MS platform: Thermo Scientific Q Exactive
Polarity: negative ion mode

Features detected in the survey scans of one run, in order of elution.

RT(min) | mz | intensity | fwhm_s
2.69 | 141.056 | 7.7e5 | 10
2.69 | 217.108 | 6.0e5 | 6
2.69 | 391.198 | 6.0e5 | 5
2.69 | 157.087 | 6.0e5 | 8
2.69 | 395.245 | 5.3e5 | 4
2.69 | 143.035 | 4.8e5 | 6
2.69 | 228.132 | 4.6e5 | 3
2.69 | 333.207 | 4.4e5 | 2
2.69 | 195.103 | 1.4e6 | 7
2.69 | 187.061 | 9.2e5 | 12
2.69 | 183.103 | 8.1e5 | 9
2.69 | 151.040 | 6.4e5 | 5
2.69 | 146.025 | 6.2e5 | 2
2.69 | 145.014 | 4.7e5 | 3
2.70 | 245.140 | 8.7e5 | 9
2.70 | 139.040 | 8.6e5 | 8
2.70 | 275.150 | 6.7e5 | 4
2.70 | 136.892 | 1.6e6 | 2
2.70 | 217.072 | 1.5e6 | 3
2.70 | 299.027 | 1.1e6 | 3
2.70 | 127.076 | 1.0e6 | 9
2.70 | 305.125 | 8.7e5 | 4
2.70 | 369.265 | 7.0e5 | 7
2.70 | 95.050 | 6.6e5 | 6
2.70 | 121.066 | 6.0e5 | 7
2.71 | 155.108 | 7.2e5 | 5
2.71 | 379.199 | 5.4e5 | 2
2.71 | 261.134 | 1.3e6 | 6
2.71 | 319.177 | 8.0e5 | 5
2.71 | 389.053 | 7.4e5 | 1
2.71 | 375.121 | 5.5e5 | 3
2.71 | 377.101 | 4.7e5 | 4
2.71 | 391.117 | 4.5e5 | 3
2.72 | 439.283 | 1.3e6 | 3
2.72 | 261.098 | 1.2e6 | 7
2.72 | 391.153 | 1.1e6 | 3
2.72 | 289.085 | 1.1e6 | 3
2.72 | 305.080 | 9.8e5 | 3
2.72 | 449.195 | 8.6e5 | 2
2.72 | 351.139 | 8.4e5 | 3
2.72 | 381.169 | 7.7e5 | 2
2.72 | 425.159 | 7.4e5 | 4
2.72 | 405.132 | 6.9e5 | 3
2.72 | 509.252 | 5.7e5 | 2
2.72 | 453.190 | 5.6e5 | 2
2.72 | 291.065 | 5.5e5 | 3
2.72 | 441.280 | 4.6e5 | 2
2.72 | 353.014 | 4.6e5 | 2
2.72 | 363.122 | 1.6e6 | 3
2.72 | 349.106 | 1.6e6 | 3
2.72 | 451.211 | 1.5e6 | 3
2.72 | 407.148 | 1.4e6 | 3
2.72 | 626.347 | 1.2e6 | 2
2.72 | 395.184 | 1.2e6 | 3
2.72 | 259.155 | 1.1e6 | 6
2.72 | 467.206 | 1.1e6 | 3
2.72 | 377.137 | 1.1e6 | 3
2.72 | 437.159 | 1.0e6 | 3
2.72 | 395.148 | 1.0e6 | 4
2.72 | 339.122 | 9.8e5 | 3
2.72 | 297.092 | 9.7e5 | 3
2.72 | 465.190 | 9.4e5 | 3
2.72 | 351.158 | 9.3e5 | 3
2.72 | 333.111 | 9.3e5 | 3
2.72 | 397.164 | 9.1e5 | 3
2.72 | 305.116 | 8.6e5 | 2
2.72 | 465.226 | 8.4e5 | 3
2.72 | 347.126 | 8.3e5 | 3
2.72 | 451.174 | 8.1e5 | 3
2.72 | 263.069 | 7.7e5 | 3
2.72 | 335.091 | 7.4e5 | 4
2.72 | 481.221 | 7.3e5 | 3
2.72 | 453.226 | 7.0e5 | 2
2.72 | 405.168 | 7.0e5 | 2
2.72 | 323.164 | 7.0e5 | 2
2.72 | 281.080 | 6.8e5 | 3
2.72 | 449.175 | 6.5e5 | 3
2.72 | 325.106 | 6.5e5 | 4
2.72 | 377.173 | 6.1e5 | 2
2.72 | 395.165 | 6.0e5 | 2
2.72 | 525.249 | 6.0e5 | 2
2.72 | 303.101 | 5.6e5 | 2
2.72 | 339.103 | 5.6e5 | 2
2.72 | 347.091 | 5.2e5 | 2
2.72 | 435.143 | 5.1e5 | 3
2.72 | 409.144 | 5.0e5 | 3
2.72 | 263.106 | 5.0e5 | 3
2.72 | 365.025 | 4.8e5 | 3
2.72 | 495.201 | 4.7e5 | 2
2.72 | 463.210 | 4.7e5 | 2
2.72 | 439.211 | 4.7e5 | 2
2.72 | 449.159 | 4.5e5 | 2
2.72 | 495.237 | 4.5e5 | 2
2.72 | 333.147 | 4.4e5 | 2
2.72 | 507.236 | 4.1e5 | 2
2.72 | 361.106 | 4.1e5 | 2
2.73 | 337.107 | 1.6e6 | 3
2.73 | 301.202 | 1.6e6 | 7
2.73 | 323.127 | 1.6e6 | 3
2.73 | 423.180 | 1.5e6 | 4
